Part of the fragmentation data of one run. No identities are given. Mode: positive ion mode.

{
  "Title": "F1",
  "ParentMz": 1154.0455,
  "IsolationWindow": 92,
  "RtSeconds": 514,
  "msms": [[698.3998, 26], [875.4270, 28], [904.4713, 31], [926.7095, 27], [977.4858, 33], [994.4553, 31], [1059.4802, 27], [1115.0420, 32], [1122.5167, 32], [1123.0706, 36], [1125.5419, 30], [1125.5750, 30], [1154.5364, 26], [1163.4504, 28], [1169.4238, 100], [1170.4344, 68], [1171.4213, 34], [1199.6908, 28]]
}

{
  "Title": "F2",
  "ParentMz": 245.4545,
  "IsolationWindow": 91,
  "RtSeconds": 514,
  "msms": [[141.9562, 26], [149.0215, 51], [182.9583, 69], [205.0817, 40], [207.0299, 34], [208.9417, 25], [214.9120, 30], [217.1049, 34], [223.0603, 100], [223.9869, 44], [230.8871, 27], [239.0842, 26], [246.8610, 25], [267.0603, 28], [269.9537, 47], [271.9547, 46], [279.1554, 65], [281.0482, 45]]
}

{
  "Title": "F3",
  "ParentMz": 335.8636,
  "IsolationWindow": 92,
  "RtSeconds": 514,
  "msms": [[258.8587, 7], [259.8669, 6], [272.8752, 9], [281.0493, 100], [282.0497, 26], [283.0450, 16], [297.0790, 71], [298.0794, 18], [299.0710, 32], [300.0643, 9], [300.8680, 8], [301.1361, 42], [302.1422, 7], [308.0892, 13], [313.9004, 14], [355.0683, 9], [371.0970, 10], [371.3157, 7]]
}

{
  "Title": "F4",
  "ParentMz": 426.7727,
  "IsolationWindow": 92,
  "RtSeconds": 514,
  "msms": [[120.0775, 17], [166.0834, 10], [187.1409, 48], [215.1380, 15], [371.7948, 9], [441.7976, 9], [445.7914, 11], [449.7860, 10], [453.5447, 14], [454.2114, 14], [454.5479, 8], [458.8689, 100], [459.2060, 49], [459.5408, 19], [464.1956, 26], [464.5332, 14], [580.7390, 32], [581.2427, 18]]
}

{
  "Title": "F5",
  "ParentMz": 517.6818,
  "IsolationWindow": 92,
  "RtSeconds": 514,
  "msms": [[120.0780, 8], [371.7933, 27], [404.7893, 8], [413.8028, 8], [439.7989, 14], [441.7982, 100], [442.7986, 37], [443.7990, 33], [445.7925, 86], [446.7918, 29], [447.7928, 15], [449.7892, 30], [459.8116, 20], [460.8177, 7], [463.8064, 12], [482.8276, 13], [486.8191, 12], [493.1868, 29]]
}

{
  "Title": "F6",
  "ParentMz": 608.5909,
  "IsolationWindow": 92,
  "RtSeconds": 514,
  "msms": [[120.0782, 44], [136.0727, 100], [177.0996, 53], [205.0972, 20], [300.1147, 38], [596.2089, 32], [621.2505, 16], [636.2649, 50], [637.2654, 29], [647.2971, 16], [667.2740, 26], [752.7712, 18], [782.3622, 15], [852.4067, 17], [965.5468, 17], [1067.4819, 22], [1083.4773, 16], [1169.4302, 15]]
}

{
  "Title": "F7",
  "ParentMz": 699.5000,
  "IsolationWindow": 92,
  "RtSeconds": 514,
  "msms": [[166.0836, 9], [187.1412, 23], [213.0835, 10], [215.1373, 14], [316.1816, 10], [328.1122, 21], [493.1898, 100], [494.1936, 25], [567.3087, 8], [679.8212, 8], [687.7989, 14], [688.3089, 14], [698.3997, 11], [826.4612, 10], [844.4671, 18], [930.3774, 14], [1144.5078, 22], [1145.5070, 12]]
}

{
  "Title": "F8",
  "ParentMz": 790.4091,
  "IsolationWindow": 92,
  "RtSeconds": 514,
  "msms": [[136.0730, 100], [159.0889, 12], [177.0992, 26], [205.0948, 24], [300.1187, 19], [368.1561, 18], [413.1995, 13], [455.1833, 12], [456.1744, 14], [484.2346, 19], [583.3038, 16], [619.2319, 25], [636.2573, 79], [637.2600, 25], [780.3558, 15], [950.4551, 14], [1043.9086, 15], [1044.4214, 27]]
}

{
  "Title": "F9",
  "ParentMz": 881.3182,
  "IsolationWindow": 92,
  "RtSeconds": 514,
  "msms": [[120.0766, 28], [136.0744, 100], [177.1000, 28], [279.1296, 24], [316.1832, 26], [385.2052, 29], [493.1912, 25], [567.2934, 35], [644.2100, 26], [695.3749, 27], [751.6312, 24], [835.3001, 26], [849.3466, 25], [868.3574, 24], [874.9126, 24], [908.3782, 38], [921.5208, 36], [958.4081, 27]]
}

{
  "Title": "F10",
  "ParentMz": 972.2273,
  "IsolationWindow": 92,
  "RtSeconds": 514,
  "msms": [[739.5940, 50], [788.5572, 41], [828.4856, 47], [842.8595, 48], [851.4946, 42], [877.5333, 43], [883.6112, 47], [955.4785, 45], [984.4739, 45], [990.4396, 41], [1007.5384, 44], [1086.3783, 52], [1110.5585, 66], [1114.4290, 40], [1138.6366, 100], [1148.5625, 45], [1153.1313, 40], [1156.6631, 40]]
}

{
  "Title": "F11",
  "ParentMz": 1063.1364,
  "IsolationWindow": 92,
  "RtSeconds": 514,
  "msms": [[418.2260, 57], [426.1647, 71], [526.2390, 47], [636.2737, 57], [654.3204, 59], [858.4529, 48], [922.5289, 63], [999.5520, 49], [1023.4683, 100], [1025.5172, 77], [1028.4935, 56], [1061.4897, 57], [1063.5072, 63], [1067.4781, 93], [1068.4818, 47], [1172.5745, 56], [1173.5925, 62], [1186.6533, 72]]
}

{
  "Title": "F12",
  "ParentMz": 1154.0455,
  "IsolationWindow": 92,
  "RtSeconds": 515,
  "msms": [[870.4603, 42], [892.4896, 46], [906.5150, 43], [913.3701, 38], [926.4424, 46], [938.3920, 53], [970.3989, 39], [997.4907, 55], [1115.0393, 44], [1115.5393, 100], [1122.5552, 44], [1133.4880, 37], [1138.5850, 43], [1169.4126, 74], [1169.4817, 47], [1170.4335, 53], [1170.4741, 39], [1199.6572, 56]]
}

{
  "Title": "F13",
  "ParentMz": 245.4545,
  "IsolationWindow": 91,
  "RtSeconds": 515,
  "msms": [[141.9561, 36], [149.0208, 56], [182.9595, 76], [205.0839, 39], [207.0284, 39], [214.9127, 30], [217.1049, 37], [223.0618, 100], [223.9857, 55], [230.8861, 27], [239.0864, 32], [246.8578, 30], [258.8836, 28], [267.0599, 36], [269.9576, 91], [271.9533, 72], [279.1542, 69], [281.0472, 55]]
}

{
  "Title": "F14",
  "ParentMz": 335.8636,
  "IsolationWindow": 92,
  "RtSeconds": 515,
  "msms": [[258.8596, 7], [272.8793, 9], [281.0491, 100], [282.0522, 22], [283.0473, 18], [297.0801, 61], [298.0798, 16], [299.0708, 24], [300.8716, 13], [301.1370, 36], [308.0873, 10], [313.9069, 14], [318.8745, 6], [341.8988, 6], [354.9357, 7], [355.0671, 9], [371.1037, 9], [371.3146, 6]]
}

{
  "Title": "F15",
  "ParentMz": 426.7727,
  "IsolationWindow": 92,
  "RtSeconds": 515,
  "msms": [[120.0783, 45], [187.1420, 100], [371.7923, 24], [393.2986, 23], [399.1792, 22], [399.3450, 23], [441.7987, 33], [445.7928, 34], [449.7858, 33], [454.2183, 21], [458.8683, 68], [458.8886, 41], [459.2071, 64], [459.2302, 34], [464.1926, 32], [464.5340, 22], [580.7411, 35], [581.2376, 32]]
}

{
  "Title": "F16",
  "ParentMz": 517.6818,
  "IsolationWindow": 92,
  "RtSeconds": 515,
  "msms": [[369.8009, 8], [371.7939, 28], [372.7943, 8], [404.7944, 9], [413.8004, 9], [439.8004, 11], [441.7990, 100], [442.7971, 33], [443.7967, 35], [445.7935, 92], [446.7951, 21], [447.7911, 14], [449.7842, 26], [459.8091, 17], [463.8048, 15], [482.8275, 12], [486.8208, 15], [493.1938, 12]]
}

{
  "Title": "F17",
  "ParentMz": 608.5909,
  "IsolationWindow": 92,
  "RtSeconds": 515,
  "msms": [[120.0804, 66], [136.0745, 100], [177.1022, 80], [182.0795, 31], [300.1115, 33], [355.0647, 41], [441.8017, 28], [484.7218, 29], [545.7486, 30], [579.3239, 31], [582.7238, 28], [611.3448, 28], [628.3019, 36], [636.2523, 44], [735.3361, 33], [965.5522, 53], [1056.5243, 31], [1067.4877, 43]]
}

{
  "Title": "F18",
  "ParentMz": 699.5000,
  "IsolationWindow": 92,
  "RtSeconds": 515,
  "msms": [[120.0777, 10], [166.0837, 12], [187.1424, 26], [213.0861, 8], [215.1360, 13], [298.1722, 10], [316.1856, 8], [328.1107, 22], [493.1920, 100], [494.1923, 23], [687.8057, 14], [688.3047, 10], [698.4043, 7], [826.4600, 8], [844.4792, 15], [930.3783, 14], [1144.5100, 23], [1145.5175, 13]]
}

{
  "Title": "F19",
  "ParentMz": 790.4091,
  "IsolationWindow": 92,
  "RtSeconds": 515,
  "msms": [[120.0774, 12], [136.0742, 100], [177.0979, 27], [205.0946, 25], [300.1165, 22], [368.1545, 21], [413.1968, 12], [456.1730, 17], [484.2338, 20], [583.3006, 23], [619.2324, 18], [636.2595, 66], [637.2560, 33], [712.3491, 15], [851.3886, 15], [950.4559, 14], [1043.9282, 14], [1044.4131, 23]]
}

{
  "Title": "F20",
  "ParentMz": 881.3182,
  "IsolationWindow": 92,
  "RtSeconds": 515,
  "msms": [[120.0782, 55], [136.0716, 100], [159.0876, 61], [166.0822, 52], [185.1606, 50], [279.1337, 52], [316.1835, 55], [713.3727, 57], [725.6237, 57], [735.3400, 55], [746.6393, 76], [808.4464, 52], [846.4456, 59], [872.5321, 54], [909.3908, 50], [917.4214, 50], [917.7830, 82], [918.7463, 50]]
}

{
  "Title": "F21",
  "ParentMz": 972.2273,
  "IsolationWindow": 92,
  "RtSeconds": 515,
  "msms": [[279.1298, 100], [636.2703, 55], [707.3813, 54], [725.5837, 56], [745.6436, 53], [754.5922, 68], [764.3411, 67], [782.4364, 61], [786.6827, 52], [788.6093, 52], [810.6296, 57], [816.4675, 73], [835.3743, 54], [851.5187, 54], [852.2859, 48], [881.4062, 74], [888.3790, 51], [965.5466, 60]]
}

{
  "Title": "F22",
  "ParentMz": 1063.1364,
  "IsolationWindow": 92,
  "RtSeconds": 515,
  "msms": [[261.1564, 63], [418.2283, 64], [707.3647, 81], [817.4622, 59], [855.3945, 87], [885.7564, 64], [891.4325, 96], [899.5251, 59], [921.4775, 70], [921.5103, 100], [934.4924, 55], [939.8619, 56], [950.4445, 69], [1081.5520, 76], [1096.5143, 65], [1103.5581, 57], [1172.5718, 59], [1172.5923, 90]]
}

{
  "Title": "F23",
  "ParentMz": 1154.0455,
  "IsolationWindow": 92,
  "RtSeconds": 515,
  "msms": [[806.4245, 40], [869.5443, 43], [872.3054, 37], [895.4315, 38], [896.4632, 46], [931.9681, 45], [943.4884, 39], [953.4592, 82], [961.4885, 39], [968.4293, 39], [989.4293, 39], [1003.5853, 60], [1121.4266, 37], [1136.5087, 42], [1169.4381, 100], [1170.3783, 43], [1171.4098, 76], [1199.6459, 82]]
}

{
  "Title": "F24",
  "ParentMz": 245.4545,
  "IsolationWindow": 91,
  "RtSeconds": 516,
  "msms": [[141.9555, 35], [149.0202, 40], [182.9597, 81], [190.9341, 28], [205.0815, 42], [207.0305, 30], [214.9140, 48], [217.1027, 30], [223.0613, 86], [223.9850, 64], [230.8882, 30], [239.0866, 30], [246.8597, 27], [267.0610, 35], [269.9540, 100], [271.9547, 90], [279.1552, 55], [281.0465, 42]]
}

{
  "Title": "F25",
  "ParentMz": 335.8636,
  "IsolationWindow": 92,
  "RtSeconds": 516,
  "msms": [[254.8658, 6], [258.8563, 7], [272.8758, 9], [281.0485, 100], [282.0466, 24], [283.0450, 13], [297.0804, 63], [298.0794, 19], [299.0731, 23], [300.0587, 6], [300.8734, 8], [301.1368, 42], [308.0833, 12], [313.9039, 14], [314.9033, 6], [355.0646, 9], [371.0989, 8], [371.3118, 6]]
}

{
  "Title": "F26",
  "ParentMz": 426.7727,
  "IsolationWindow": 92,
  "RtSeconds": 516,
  "msms": [[120.0779, 41], [187.1414, 100], [215.1350, 32], [371.7951, 71], [393.2944, 34], [399.1742, 48], [403.7861, 33], [413.8031, 48], [421.3212, 39], [429.0824, 32], [441.7972, 40], [445.7924, 71], [449.7867, 78], [458.8717, 73], [459.2037, 49], [464.1992, 35], [580.7432, 44], [581.2499, 37]]
}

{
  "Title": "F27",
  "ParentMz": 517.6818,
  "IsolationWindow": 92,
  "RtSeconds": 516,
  "msms": [[371.7904, 34], [404.7874, 8], [413.8024, 10], [439.8026, 8], [441.7979, 100], [442.8013, 33], [443.8009, 30], [445.7918, 91], [446.7939, 22], [447.7916, 15], [449.7899, 27], [459.8129, 17], [460.8121, 7], [463.8029, 13], [482.8242, 20], [486.8189, 11], [493.1928, 7], [857.4417, 8]]
}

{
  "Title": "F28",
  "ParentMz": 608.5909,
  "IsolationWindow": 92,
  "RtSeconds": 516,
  "msms": [[120.0768, 38], [136.0733, 100], [182.0768, 47], [355.0626, 33], [516.2749, 35], [530.7200, 35], [536.6552, 32], [580.2882, 34], [596.7063, 32], [609.3431, 32], [611.3401, 39], [636.2565, 41], [647.3712, 35], [654.3026, 47], [758.4291, 34], [767.3878, 34], [853.4672, 35], [988.5089, 45]]
}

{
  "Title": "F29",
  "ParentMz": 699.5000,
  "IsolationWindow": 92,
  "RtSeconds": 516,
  "msms": [[120.0772, 12], [166.0851, 12], [187.1401, 21], [213.0811, 9], [215.1359, 16], [316.1830, 8], [328.1098, 19], [493.1877, 100], [494.1979, 24], [621.2489, 9], [687.8074, 9], [688.3104, 10], [698.3991, 8], [826.4633, 11], [844.4713, 15], [930.3793, 10], [1144.5096, 21], [1145.5128, 12]]
}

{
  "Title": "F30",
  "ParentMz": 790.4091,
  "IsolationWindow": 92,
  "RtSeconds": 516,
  "msms": [[120.0780, 29], [136.0734, 100], [177.1004, 28], [205.0934, 23], [300.1151, 22], [368.1570, 23], [456.1712, 17], [484.2409, 21], [583.3046, 20], [619.2397, 19], [636.2584, 82], [637.2637, 24], [712.3470, 21], [950.4604, 18], [1044.4039, 20], [1044.9268, 18], [1045.4069, 22], [1079.4874, 18]]
}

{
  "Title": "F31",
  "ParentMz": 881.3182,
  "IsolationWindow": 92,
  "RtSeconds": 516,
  "msms": [[136.0724, 29], [199.1039, 31], [279.1310, 29], [328.1454, 51], [395.1993, 22], [427.2130, 26], [655.5934, 32], [744.6183, 28], [829.2646, 23], [875.4134, 31], [883.4052, 28], [917.1027, 66], [917.4258, 73], [917.7587, 100], [918.0887, 31], [918.4313, 26], [922.5234, 27], [1082.5256, 45]]
}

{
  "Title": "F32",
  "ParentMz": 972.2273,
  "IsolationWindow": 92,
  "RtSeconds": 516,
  "msms": [[136.0753, 67], [227.1006, 100], [279.1294, 72], [328.1436, 78], [696.5907, 73], [745.7570, 64], [768.6029, 65], [778.5435, 81], [795.4066, 75], [817.4856, 73], [850.3856, 75], [893.4056, 80], [913.4764, 81], [933.4304, 72], [1008.9030, 61], [1114.5032, 93], [1123.4949, 72], [1135.5259, 65]]
}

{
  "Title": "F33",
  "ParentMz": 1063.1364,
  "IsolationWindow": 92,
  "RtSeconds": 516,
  "msms": [[169.0958, 46], [261.1512, 50], [583.3087, 56], [768.3834, 49], [849.3920, 100], [854.6145, 50], [880.5773, 53], [884.4636, 57], [921.5165, 54], [932.5026, 50], [967.5339, 53], [981.4513, 58], [1023.4473, 48], [1044.3873, 53], [1048.8395, 56], [1054.5009, 60], [1061.5060, 54], [1083.4969, 56]]
}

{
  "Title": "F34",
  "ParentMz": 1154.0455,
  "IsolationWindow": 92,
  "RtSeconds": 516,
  "msms": [[818.5259, 35], [865.6321, 36], [868.4048, 45], [875.4290, 49], [920.3510, 38], [925.4382, 54], [937.6398, 38], [943.5211, 34], [949.4165, 34], [964.4545, 34], [969.4588, 58], [979.3644, 39], [1007.4269, 39], [1018.4492, 53], [1039.4381, 58], [1144.5614, 60], [1199.6522, 100], [1199.7384, 33]]
}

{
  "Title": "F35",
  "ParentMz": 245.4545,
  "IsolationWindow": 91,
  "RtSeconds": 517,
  "msms": [[137.9599, 27], [141.9565, 30], [149.0198, 59], [182.9594, 71], [205.0806, 40], [207.0277, 27], [208.9403, 27], [214.9119, 32], [217.1031, 47], [223.0600, 100], [223.9835, 70], [239.0852, 29], [246.8589, 35], [267.0572, 27], [269.9540, 95], [271.9523, 80], [279.1557, 58], [281.0449, 48]]
}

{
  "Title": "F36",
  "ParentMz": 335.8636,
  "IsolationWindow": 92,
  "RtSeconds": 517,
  "msms": [[258.8585, 6], [272.8750, 9], [281.0473, 100], [282.0475, 22], [283.0458, 13], [297.0795, 64], [298.0786, 19], [299.0654, 23], [300.0630, 8], [300.8698, 11], [301.1377, 38], [302.1442, 6], [308.0832, 10], [313.9006, 13], [314.9037, 6], [354.9311, 7], [355.0646, 8], [371.0965, 12]]
}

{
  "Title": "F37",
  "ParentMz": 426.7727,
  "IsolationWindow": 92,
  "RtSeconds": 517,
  "msms": [[120.0792, 41], [187.1400, 74], [221.1253, 52], [371.7895, 70], [385.8043, 41], [399.1738, 50], [399.3470, 41], [404.8005, 65], [405.7868, 41], [408.7946, 51], [413.8045, 68], [430.8864, 57], [441.7936, 98], [445.7893, 55], [449.7894, 100], [458.8720, 87], [459.1983, 69], [536.7476, 61]]
}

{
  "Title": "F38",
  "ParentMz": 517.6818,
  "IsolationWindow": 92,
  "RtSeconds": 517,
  "msms": [[371.7917, 35], [372.7959, 9], [404.7872, 10], [413.7998, 9], [439.7998, 11], [441.7972, 99], [442.7999, 43], [443.7963, 27], [444.8010, 9], [445.7903, 100], [446.7913, 28], [447.7946, 16], [449.7852, 28], [459.8056, 16], [463.7975, 14], [482.8247, 16], [486.8164, 11], [770.4077, 11]]
}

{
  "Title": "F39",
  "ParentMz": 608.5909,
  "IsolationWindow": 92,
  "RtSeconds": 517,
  "msms": [[120.0770, 42], [136.0730, 78], [182.0773, 100], [221.1248, 64], [249.1224, 36], [484.7302, 33], [516.2770, 43], [528.7663, 67], [529.2718, 32], [554.7386, 32], [652.8219, 38], [654.2968, 55], [767.4023, 42], [768.4008, 38], [989.5087, 39], [1056.5247, 46], [1101.5685, 39], [1101.6139, 33]]
}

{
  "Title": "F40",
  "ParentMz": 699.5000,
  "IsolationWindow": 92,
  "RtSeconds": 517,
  "msms": [[120.0782, 15], [166.0816, 9], [187.1402, 22], [215.1380, 17], [328.1085, 15], [427.2112, 9], [475.1805, 8], [493.1907, 100], [494.1878, 24], [585.3217, 9], [680.3946, 10], [687.8027, 13], [688.3019, 15], [698.3974, 9], [826.4701, 11], [844.4727, 17], [930.3710, 16], [1144.4993, 16]]
}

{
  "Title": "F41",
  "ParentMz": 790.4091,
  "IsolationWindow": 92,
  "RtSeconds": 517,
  "msms": [[120.0804, 20], [136.0732, 100], [177.1006, 20], [205.0946, 30], [300.1136, 17], [368.1530, 16], [484.2331, 13], [619.2227, 18], [636.2640, 52], [637.2542, 24], [744.0671, 18], [851.3867, 16], [950.4659, 12], [951.4503, 16], [1015.4657, 12], [1044.4052, 17], [1044.9066, 16], [1045.4076, 16]]
}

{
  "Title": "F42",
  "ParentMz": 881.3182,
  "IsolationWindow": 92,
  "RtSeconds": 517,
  "msms": [[199.1072, 22], [328.1439, 51], [427.2135, 44], [683.2591, 19], [835.3951, 23], [917.0892, 52], [917.4257, 100], [917.7789, 86], [918.1016, 64], [918.4265, 22], [921.5251, 19], [922.5400, 22], [1082.5126, 20], [1100.5222, 23], [1162.0422, 28], [1162.5731, 20], [1192.0847, 21], [1198.5332, 27]]
}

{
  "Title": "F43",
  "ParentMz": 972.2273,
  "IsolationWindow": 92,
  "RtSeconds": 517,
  "msms": [[136.0758, 90], [227.0963, 79], [292.1268, 78], [328.1471, 89], [359.1713, 82], [736.4678, 74], [739.5731, 87], [769.5967, 76], [799.3443, 71], [847.3759, 73], [905.4454, 75], [933.4545, 70], [957.4200, 85], [981.4462, 100], [1108.4922, 87], [1111.4000, 76], [1132.5284, 81], [1138.5684, 81]]
}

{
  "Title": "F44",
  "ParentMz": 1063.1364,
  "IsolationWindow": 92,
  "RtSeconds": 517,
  "msms": [[169.0962, 48], [707.3584, 44], [751.3176, 33], [769.6047, 39], [788.4809, 34], [816.4528, 43], [883.3969, 33], [902.4033, 36], [929.4513, 46], [938.4255, 37], [1008.3633, 34], [1061.5192, 100], [1061.5846, 33], [1062.5182, 46], [1063.5393, 75], [1069.4763, 33], [1083.5062, 36], [1087.5255, 33]]
}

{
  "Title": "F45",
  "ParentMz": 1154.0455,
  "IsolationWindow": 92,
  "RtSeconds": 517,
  "msms": [[761.3208, 64], [803.6622, 66], [816.4568, 66], [833.6046, 67], [844.4700, 75], [892.4917, 100], [903.4703, 85], [918.4654, 62], [923.5948, 70], [968.3770, 72], [987.3782, 73], [990.3615, 65], [992.4691, 65], [1041.4696, 75], [1062.5571, 67], [1187.5266, 71], [1199.6335, 71], [1199.6669, 71]]
}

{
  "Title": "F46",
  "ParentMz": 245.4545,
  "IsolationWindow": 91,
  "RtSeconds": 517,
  "msms": [[141.9563, 29], [149.0198, 59], [182.9583, 80], [205.0809, 43], [207.0298, 33], [208.9415, 30], [214.9159, 42], [217.1029, 45], [223.0601, 96], [223.9860, 67], [230.8849, 44], [239.0846, 30], [258.8844, 35], [267.0617, 30], [269.9560, 100], [271.9528, 94], [279.1564, 51], [281.0479, 47]]
}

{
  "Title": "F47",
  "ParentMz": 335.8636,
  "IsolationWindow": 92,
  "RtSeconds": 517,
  "msms": [[254.8630, 5], [258.8607, 12], [272.8755, 7], [281.0488, 100], [282.0521, 26], [283.0458, 15], [297.0800, 65], [298.0799, 18], [299.0753, 24], [300.0723, 6], [300.8713, 9], [301.1368, 43], [302.1428, 7], [308.0873, 11], [313.9020, 15], [355.0662, 8], [371.1000, 9], [371.3138, 6]]
}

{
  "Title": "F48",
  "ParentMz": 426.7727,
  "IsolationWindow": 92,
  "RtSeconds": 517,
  "msms": [[120.0774, 53], [187.1411, 47], [221.1265, 94], [371.7907, 99], [404.7889, 46], [413.7961, 48], [421.3246, 41], [430.8856, 58], [432.8809, 45], [441.2094, 51], [441.7958, 93], [442.8006, 46], [445.7966, 100], [449.7861, 65], [458.8759, 65], [459.2077, 46], [536.7567, 95], [537.2508, 50]]
}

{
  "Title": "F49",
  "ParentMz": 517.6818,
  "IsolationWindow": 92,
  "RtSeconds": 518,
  "msms": [[205.0917, 8], [371.7909, 35], [372.7922, 8], [404.7845, 13], [413.8056, 8], [439.8035, 11], [441.7989, 100], [442.7956, 34], [443.8004, 27], [445.7926, 94], [446.7927, 29], [447.8008, 11], [449.7848, 22], [459.8145, 19], [463.8010, 10], [482.8240, 12], [486.8161, 12], [770.4067, 9]]
}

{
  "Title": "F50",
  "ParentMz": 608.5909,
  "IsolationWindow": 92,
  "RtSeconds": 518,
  "msms": [[136.0730, 50], [182.0779, 100], [221.1256, 63], [249.1198, 35], [516.2829, 44], [526.2430, 39], [528.7675, 48], [529.2702, 28], [611.3359, 37], [629.3655, 37], [652.8216, 28], [654.3111, 51], [740.3962, 39], [767.3921, 50], [988.5089, 35], [1056.5270, 59], [1101.5931, 56], [1102.5808, 38]]
}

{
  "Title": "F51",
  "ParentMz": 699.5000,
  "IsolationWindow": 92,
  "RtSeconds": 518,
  "msms": [[120.0793, 34], [166.0833, 19], [187.1402, 31], [215.1375, 17], [313.1490, 14], [328.1112, 21], [493.1870, 100], [494.1926, 26], [602.2750, 16], [687.8210, 20], [688.2995, 23], [787.3621, 14], [826.4707, 19], [844.4764, 16], [930.3818, 16], [1052.4805, 14], [1144.5039, 15], [1145.5122, 16]]
}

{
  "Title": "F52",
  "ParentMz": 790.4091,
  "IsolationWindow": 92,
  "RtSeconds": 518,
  "msms": [[120.0780, 16], [136.0736, 100], [177.1013, 23], [205.0925, 26], [300.1137, 19], [413.1992, 16], [455.1831, 14], [484.2352, 24], [583.3073, 17], [619.2398, 23], [636.2643, 47], [637.2518, 27], [676.6921, 14], [744.0521, 14], [767.3842, 18], [851.3853, 15], [1044.4116, 19], [1045.4214, 14]]
}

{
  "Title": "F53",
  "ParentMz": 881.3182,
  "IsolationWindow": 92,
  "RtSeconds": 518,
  "msms": [[136.0730, 23], [199.1052, 27], [227.0991, 21], [326.1667, 24], [328.1481, 58], [399.2198, 19], [427.2160, 29], [917.0971, 60], [917.4282, 100], [917.7560, 56], [917.7911, 40], [918.1010, 36], [918.4238, 20], [918.7659, 30], [921.5125, 33], [924.7632, 22], [1082.5345, 23], [1083.5375, 23]]
}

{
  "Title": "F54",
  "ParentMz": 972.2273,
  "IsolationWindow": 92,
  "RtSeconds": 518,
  "msms": [[136.0741, 60], [171.1105, 57], [188.0679, 74], [283.1370, 63], [292.1304, 79], [328.1503, 84], [441.7983, 61], [769.5811, 69], [789.3725, 60], [823.5178, 63], [881.4067, 63], [910.4147, 64], [913.4782, 70], [972.4314, 61], [985.4079, 100], [998.4638, 59], [1107.5023, 82], [1137.4856, 66]]
}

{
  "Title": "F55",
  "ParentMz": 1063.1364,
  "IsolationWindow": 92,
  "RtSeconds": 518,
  "msms": [[169.0970, 53], [268.1631, 53], [381.2450, 57], [707.3661, 71], [751.6069, 58], [771.4127, 63], [823.4896, 58], [862.4968, 57], [876.5013, 50], [885.4571, 58], [915.4841, 59], [920.4365, 54], [935.4241, 50], [981.7654, 56], [1061.5374, 100], [1063.5508, 69], [1065.5039, 53], [1069.1377, 53]]
}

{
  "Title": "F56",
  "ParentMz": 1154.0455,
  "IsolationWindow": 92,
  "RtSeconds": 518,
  "msms": [[204.0834, 49], [788.5536, 43], [867.3362, 45], [871.3912, 45], [871.5446, 45], [872.3936, 45], [880.4147, 50], [882.4119, 63], [897.4542, 41], [899.3821, 51], [908.4432, 51], [908.8614, 46], [922.4440, 41], [969.4818, 42], [973.6065, 42], [1009.3674, 51], [1122.5005, 43], [1199.6753, 100]]
}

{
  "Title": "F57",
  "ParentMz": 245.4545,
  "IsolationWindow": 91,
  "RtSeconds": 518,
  "msms": [[141.9555, 28], [149.0210, 48], [182.9593, 62], [205.0818, 42], [207.0285, 35], [214.9140, 34], [217.1021, 48], [223.0616, 100], [223.9855, 56], [230.8860, 29], [239.0854, 35], [246.8603, 27], [267.0599, 26], [269.9546, 85], [271.9523, 88], [273.1642, 25], [279.1566, 74], [281.0487, 51]]
}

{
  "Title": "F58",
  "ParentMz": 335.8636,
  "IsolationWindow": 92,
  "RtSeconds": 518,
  "msms": [[254.8638, 8], [258.8578, 8], [272.8755, 7], [281.0473, 100], [282.0481, 27], [283.0454, 12], [297.0794, 78], [298.0802, 19], [299.0691, 29], [300.0718, 5], [300.8740, 10], [301.1386, 49], [302.1457, 5], [308.0858, 9], [313.9028, 12], [355.0682, 11], [371.0947, 8], [371.3080, 6]]
}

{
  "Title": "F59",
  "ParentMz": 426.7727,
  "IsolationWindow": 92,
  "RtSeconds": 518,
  "msms": [[120.0768, 35], [175.1034, 28], [203.0983, 28], [221.1240, 55], [371.7988, 32], [399.1770, 19], [413.8069, 20], [440.8700, 19], [441.2143, 20], [441.7964, 40], [445.7973, 27], [449.7874, 37], [458.8730, 24], [474.1965, 100], [474.5331, 31], [536.7483, 27], [609.7494, 59], [610.2539, 45]]
}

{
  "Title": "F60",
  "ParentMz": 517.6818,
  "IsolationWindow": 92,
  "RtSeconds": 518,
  "msms": [[120.0778, 16], [130.0837, 12], [175.1030, 13], [371.7938, 31], [439.8012, 13], [441.7981, 92], [442.7993, 38], [443.7971, 32], [445.7929, 100], [446.7921, 25], [447.7939, 13], [449.7854, 33], [459.8078, 17], [463.8072, 12], [482.8204, 12], [486.8178, 15], [609.7516, 12], [610.2454, 14]]
}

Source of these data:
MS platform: TripleTOF 6600
